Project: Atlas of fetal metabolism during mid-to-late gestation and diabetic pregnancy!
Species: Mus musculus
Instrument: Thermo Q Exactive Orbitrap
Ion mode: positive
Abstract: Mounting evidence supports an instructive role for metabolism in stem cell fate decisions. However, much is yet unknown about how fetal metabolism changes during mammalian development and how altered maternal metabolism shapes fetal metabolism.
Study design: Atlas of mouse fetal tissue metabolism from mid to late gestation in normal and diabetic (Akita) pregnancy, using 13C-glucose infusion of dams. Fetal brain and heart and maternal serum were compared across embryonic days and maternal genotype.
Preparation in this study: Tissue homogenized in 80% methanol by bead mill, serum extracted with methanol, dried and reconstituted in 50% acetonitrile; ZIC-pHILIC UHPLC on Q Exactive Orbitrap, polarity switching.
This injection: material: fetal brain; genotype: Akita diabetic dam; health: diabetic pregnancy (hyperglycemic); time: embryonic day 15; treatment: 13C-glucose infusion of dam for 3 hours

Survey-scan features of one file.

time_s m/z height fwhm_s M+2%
285 444.2686 2.9e4 29 -
285 91.2860 2.6e4 26 -
285 405.1569 2.5e4 31 -
288 211.0682 2.2e5 25 -
288 150.1056 1.3e5 22 -
288 150.0624 8.1e4 34 -
288 321.2005 7.4e4 22 -
288 132.0913 5.8e4 28 -
288 194.0217 5.1e4 16 -
288 400.1811 4.6e4 25 -
288 368.1470 4.1e4 16 -
288 171.1083 2.8e4 31 -
288 146.1646 2.6e4 32 -
288 341.1720 2.5e4 25 -
288 392.1464 2.1e4 25 -
291 104.0529 2.6e5 28 -
291 118.0777 2.6e5 22 -
291 118.1033 2.0e5 28 -
291 151.0574 1.4e5 28 -
291 193.0942 1.2e5 77 -
291 280.1378 9.1e4 37 -
291 338.1364 8.5e4 19 -
291 176.1388 6.9e4 34 -
291 418.1369 6.2e4 19 -
291 388.1882 5.1e4 31 -
291 172.0396 4.1e4 19 -
291 206.0662 2.8e4 66 -
291 184.0617 2.5e4 35 -
294 150.1076 1.5e5 22 -
294 150.0642 1.4e5 28 -
294 291.0687 1.3e5 19 -
294 205.1189 1.1e5 25 -
294 150.0367 9.3e4 25 -
294 150.0660 8.0e4 25 -
294 164.0912 7.5e4 79 -
294 307.0424 6.9e4 19 -
294 102.0551 5.3e4 28 -
294 150.0324 4.8e4 22 -
294 150.0458 4.4e4 28 -
294 150.0709 3.7e4 22 -
294 281.1412 3.3e4 28 -
294 268.1026 3.3e4 19 -
298 243.0521 1.9e5 12 -
298 136.0422 1.3e5 22 -
298 150.0769 1.2e5 25 -
298 118.0754 1.0e5 28 -
298 150.0390 9.1e4 34 -
298 341.1341 8.5e4 19 -
298 151.0547 6.9e4 31 -
298 172.0597 5.3e4 31 -
298 354.1465 4.3e4 16 -
298 201.1954 4.1e4 28 -
301 118.0680 2.4e5 25 -
301 213.1225 2.3e5 82 -
301 118.0931 1.6e5 31 -
301 119.0159 1.3e5 22 -
301 150.0103 1.2e5 22 -
301 150.0516 1.1e5 28 -
301 118.0654 1.0e5 31 -
301 132.0810 9.4e4 57 -
301 252.1615 7.5e4 31 -
301 205.1753 6.4e4 22 -
301 393.1752 5.8e4 12 -
301 375.2010 5.5e4 15 -
301 106.0499 4.6e4 25 -
301 286.1580 4.1e4 31 -
301 288.1903 3.4e4 25 -
301 188.1389 3.0e4 18 -
301 310.1746 2.6e4 47 -
301 159.0759 2.5e4 47 -
301 179.0632 2.5e4 50 -
301 143.0721 2.4e4 22 -
304 146.0596 2.4e5 25 -
304 473.1761 1.8e5 15 -
304 150.0785 1.0e5 15 -
304 159.0911 1.0e5 31 -
304 327.0066 6.4e4 53 -
304 176.1276 4.4e4 56 -
304 336.1750 4.3e4 18 -
304 443.2269 3.9e4 22 -
304 129.0656 3.5e4 53 -
304 409.1706 3.2e4 12 -
304 166.1069 3.0e4 50 -
304 759.5690 3.0e4 31 -
304 420.1957 2.9e4 28 -
304 372.1494 2.8e4 25 -
304 191.1101 2.7e4 50 -
304 208.0914 2.6e4 22 -
307 144.0803 1.5e5 25 -
307 132.0652 1.3e5 25 -
307 205.0814 1.3e5 31 -
307 114.0549 1.2e5 28 -
307 147.0760 9.8e4 31 -
307 139.0495 7.5e4 25 -
307 218.1128 6.5e4 43 -
307 206.0938 5.5e4 34 -
307 184.0711 5.1e4 25 -
307 205.1047 4.1e4 31 -
307 406.1800 3.8e4 34 -
307 316.1604 3.7e4 34 -
307 354.1315 3.2e4 15 -
307 436.1171 2.8e4 22 -
307 188.0980 2.2e4 16 -
307 257.1233 2.2e4 19 -
307 734.5602 2.0e4 34 -
310 261.1434 1.2e5 28 -
310 146.0806 1.1e5 25 -
310 261.0835 1.0e5 22 -
310 170.0594 7.2e4 25 -
310 138.0115 6.2e4 19 -
310 138.0974 6.0e4 22 -
310 205.0661 5.7e4 25 -
310 428.0788 4.9e4 19 -
310 410.1222 4.9e4 16 -
310 182.0476 3.9e4 19 -
310 450.0940 3.3e4 28 -
310 188.0430 2.5e4 12 -
310 196.0797 2.5e4 57 -
310 227.0688 2.4e4 44 -
310 188.0012 2.3e4 19 -
310 467.0411 1.9e4 28 -
310 365.2056 1.9e4 40 -
310 97.9915 1.5e4 41 -
313 245.1598 1.8e5 31 -
313 239.0072 1.4e5 28 -
313 212.0626 1.3e5 25 -
313 431.0630 9.2e4 22 -
313 201.0221 8.7e4 13 -
313 409.0812 7.7e4 19 -
313 501.0544 7.7e4 19 -
313 201.1288 7.3e4 22 -
313 483.1173 7.3e4 19 -
313 245.0151 6.4e4 40 -
313 301.0101 6.4e4 34 -
313 631.1076 5.8e4 19 -
313 199.0629 5.4e4 22 -
313 201.0607 5.3e4 16 -
313 201.0859 5.2e4 28 -
313 509.1142 5.2e4 19 -
313 613.1708 5.2e4 16 -
313 191.0544 5.2e4 22 -
313 509.0403 5.0e4 22 -
313 439.0514 4.6e4 19 -
313 538.0936 3.5e4 25 -
313 165.0306 3.4e4 22 -
313 512.0969 3.0e4 31 -
313 634.1640 2.9e4 19 -
313 230.1129 2.1e4 28 -
313 195.1217 2.1e4 16 -
313 408.0862 2.1e4 16 -
313 192.0860 1.7e4 22 -
316 371.1562 1.7e5 25 -
316 279.0285 1.6e5 19 -
316 645.1041 1.1e5 25 -
316 232.0936 1.0e5 19 -
316 197.0577 9.7e4 22 -
316 119.0701 6.7e4 25 -
316 623.1206 6.5e4 19 -
316 322.0511 6.0e4 22 -
316 412.1385 5.9e4 19 -
316 394.0913 5.0e4 16 -
316 656.1459 4.9e4 28 -
316 138.0601 4.8e4 19 -
316 295.1277 4.8e4 25 -
316 527.0510 4.6e4 22 -
316 382.0911 4.3e4 19 -
316 287.0140 3.9e4 25 -
316 101.0598 3.8e4 28 -
316 167.0890 3.8e4 25 -
316 342.2008 3.5e4 37 -
316 653.0890 3.4e4 16 -
316 244.0743 3.3e4 22 -
316 134.1584 2.9e4 31 -
316 205.0627 2.5e4 31 -
316 469.0479 2.4e4 13 -
316 238.1276 2.4e4 31 -
316 284.2935 1.8e4 47 -
316 168.0650 1.7e4 32 -
316 301.1493 1.6e4 25 -
316 224.1848 1.5e4 35 -
319 348.1403 2.2e5 16 -
319 445.0592 1.0e5 31 -
319 201.0823 8.6e4 22 -
319 138.0720 6.6e4 25 -
319 192.0496 6.0e4 35 -
319 212.1083 3.8e4 50 -
319 232.1170 3.4e4 28 -
319 667.0845 2.5e4 22 -
319 325.1591 1.6e4 25 -
322 222.0963 2.3e5 31 -
322 455.1787 2.0e5 25 -
322 224.1120 1.8e5 25 -
322 212.0134 1.3e5 28 -
322 212.1048 1.3e5 69 -
322 204.0860 1.1e5 41 -
322 212.1113 1.1e5 28 -
322 238.0736 7.6e4 19 -
322 158.0442 6.5e4 22 -
322 216.0971 6.3e4 25 -
322 217.1539 6.1e4 25 -
322 203.1018 6.0e4 54 -
322 188.1275 5.7e4 35 -
322 266.1224 5.6e4 28 -
322 359.1830 4.4e4 22 -
322 212.0519 4.3e4 57 -
322 162.1119 4.0e4 22 -
322 466.1179 4.0e4 16 -
322 134.0763 3.8e4 31 -
322 260.0689 3.5e4 15 -
322 429.2435 2.9e4 38 -
322 134.1119 2.6e4 19 -
322 245.0889 2.5e4 25 -
322 146.0266 2.5e4 34 -
322 104.0818 2.5e4 28 -
322 278.1334 2.3e4 19 -
322 104.0425 2.2e4 35 -
322 244.1168 2.2e4 44 -
322 284.1422 2.1e4 15 -
322 247.1278 2.1e4 22 -
322 244.1897 1.6e4 28 -
325 212.0837 1.5e5 44 -
325 292.1491 1.0e5 15 -
325 396.1069 1.0e5 12 -
325 422.1035 5.3e4 15 -
325 278.1223 4.6e4 22 -
325 529.2169 4.3e4 12 -
325 212.1352 4.3e4 34 -
325 212.0777 3.9e4 28 -
325 134.1001 3.7e4 31 -
325 246.1328 2.5e4 53 -
325 294.1549 2.1e4 12 -
325 182.1018 2.1e4 25 -
325 159.0647 1.7e4 22 -
325 100.0394 1.4e4 15 -
329 118.0989 2.3e5 12 -
329 212.0596 1.8e5 25 -
329 356.2163 1.5e5 22 -
329 130.1008 9.2e4 12 -
329 130.0797 8.5e4 19 -
329 217.0674 7.3e4 28 -
329 312.1639 6.5e4 15 -
329 339.1748 5.5e4 22 -
329 127.0499 4.6e4 22 -
329 164.0734 4.4e4 22 -
329 130.0781 3.6e4 19 -
329 408.1067 3.3e4 12 -
329 152.0371 3.3e4 25 -
329 404.9835 2.6e4 37 -
329 244.0500 2.4e4 15 -
329 272.0882 2.4e4 15 -
329 188.0911 2.0e4 28 -
329 178.0349 1.7e4 19 -
329 100.1123 1.7e4 31 -
329 148.0762 1.6e4 18 -
329 147.0470 1.3e4 12 -
332 130.0901 9.4e4 32 -
332 304.1489 9.3e4 19 -
332 378.1312 8.1e4 28 -
332 196.0962 4.1e4 25 -
332 334.1747 3.3e4 16 -
332 177.0863 2.8e4 25 -
332 456.1019 2.5e4 28 -
332 186.0755 2.3e4 38 -
332 288.2018 2.2e4 16 -
332 435.2065 2.0e4 22 -
332 457.1879 2.0e4 19 -
332 104.0987 2.0e4 22 -
335 373.1701 2.2e5 19 -
335 130.1249 1.8e5 16 -
335 194.1016 1.5e5 31 -
335 244.1099 9.3e4 25 -
335 266.0736 8.7e4 28 -
335 351.1745 5.8e4 19 -
335 130.0926 5.4e4 13 -
335 245.0758 5.3e4 25 -
335 155.0098 4.0e4 25 -
335 364.1697 3.9e4 13 -
335 200.1209 3.1e4 25 -
335 352.1696 3.0e4 19 -
335 500.2945 2.5e4 19 -
335 196.0629 2.5e4 13 -
335 319.1121 2.3e4 19 -
335 172.0363 2.2e4 13 -
335 384.1778 1.9e4 16 -
335 400.1130 1.9e4 19 -
335 482.1527 1.3e4 13 -
335 72.0880 1.1e4 13 -
338 84.0811 2.5e5 22 -
338 118.1016 2.1e5 13 -
338 267.0575 2.0e5 28 -
338 281.1344 1.1e5 16 -
338 368.2163 9.8e4 22 -
338 300.1904 8.5e4 22 -
338 259.1641 5.4e4 19 -
338 170.0666 4.3e4 16 -
338 212.0735 3.7e4 82 -
338 269.1343 3.3e4 16 -
338 233.1488 2.2e4 13 -
338 283.0315 2.0e4 13 -
338 112.0756 1.9e4 19 -
338 477.1600 1.2e4 13 -
341 130.1020 2.5e5 22 -
341 130.0809 1.6e5 22 -
341 130.1263 1.4e5 13 -
341 130.0709 1.1e5 28 -
341 171.0890 5.5e4 32 -
341 244.0787 4.5e4 25 -
341 130.0760 3.9e4 16 -
341 130.0971 3.5e4 16 -
341 174.0496 3.4e4 16 -
341 235.0917 3.2e4 25 -
341 478.1442 2.7e4 22 -
341 212.1175 2.4e4 28 -
341 273.0470 1.9e4 13 -
344 359.1543 8.7e4 19 -
344 244.1280 5.8e4 38 -
344 337.1587 4.2e4 29 -
344 257.0732 3.9e4 22 -
344 145.0966 2.4e4 28 -
344 99.0553 1.4e4 16 -
348 245.1486 2.1e5 23 -
348 166.0717 1.7e5 29 -
348 267.1188 8.0e4 22 -
348 216.1222 7.3e4 29 -
348 316.1140 5.9e4 19 -
348 152.0676 5.8e4 19 -
348 174.0382 5.3e4 22 -
348 90.0552 4.2e4 29 -
348 350.1535 3.3e4 22 -
348 170.0327 3.1e4 29 -
351 116.0521 2.4e5 16 -
351 250.0499 2.0e5 82 -
351 160.0962 1.5e5 35 -
351 116.0339 7.9e4 25 -
351 211.1045 6.0e4 16 -
351 786.1609 5.9e4 22 -
351 111.0553 5.2e4 251 -
351 381.1782 4.0e4 19 -
351 215.1383 3.6e4 72 -
351 102.0915 3.0e4 66 -
351 416.0259 2.1e4 13 -
354 117.1069 2.3e5 29 -
354 354.2008 1.5e5 38 -
354 253.1147 9.4e4 22 -
354 157.0967 8.5e4 44 -
354 330.1672 8.0e4 38 -
354 155.0421 5.0e4 25 -
354 119.1146 4.5e4 22 -
354 331.1695 4.0e4 35 -
354 428.2054 3.6e4 19 -
354 73.0757 3.4e4 22 -
354 245.1060 3.1e4 29 -
354 207.1233 2.9e4 25 -
354 217.1174 2.7e4 16 -
354 170.0683 2.7e4 19 -
354 190.0493 2.7e4 66 -
354 74.0969 2.3e4 117 -
357 212.1018 2.5e5 19 -
357 235.1464 1.2e5 26 -
357 219.1331 1.2e5 35 -
357 154.0260 8.3e4 22 -
357 123.0437 8.2e4 22 -
357 498.2782 6.7e4 22 -
357 409.1225 5.3e4 13 -
357 152.0703 4.9e4 28 -
357 236.1497 4.8e4 19 -
357 231.0955 4.2e4 19 -
357 279.0999 3.1e4 16 -
357 171.1372 2.5e4 66 -
361 117.0397 2.5e5 22 -
361 350.0996 2.5e5 19 27
361 117.0586 2.2e5 19 -
361 272.0786 2.1e5 26 -
361 198.0883 1.9e5 19 -
361 147.0435 1.2e5 19 -
361 387.1405 1.0e5 19 -
361 160.0339 8.8e4 35 -
361 372.0819 8.2e4 16 -
361 371.1114 8.2e4 25 -
361 199.1799 8.1e4 139 -
361 297.1434 7.5e4 25 -
361 232.1305 7.2e4 16 -
361 254.1225 7.1e4 32 -
361 220.0365 3.0e4 16 -
364 229.1539 1.8e5 22 -
364 158.0919 1.5e5 25 -
364 309.1462 1.1e5 29 -
364 226.0443 6.9e4 25 -
364 204.0624 6.2e4 19 -
364 116.1742 5.7e4 22 -
364 225.0863 4.7e4 19 -
364 261.1437 4.3e4 16 -
364 284.0974 4.2e4 22 -
364 182.1458 4.1e4 13 -
367 188.0346 9.9e4 19 -
370 160.1111 2.1e5 12 -
370 286.1749 1.0e5 38 -
370 116.0969 7.6e4 38 -
370 162.1570 6.2e4 19 -
370 146.9799 4.7e4 22 -
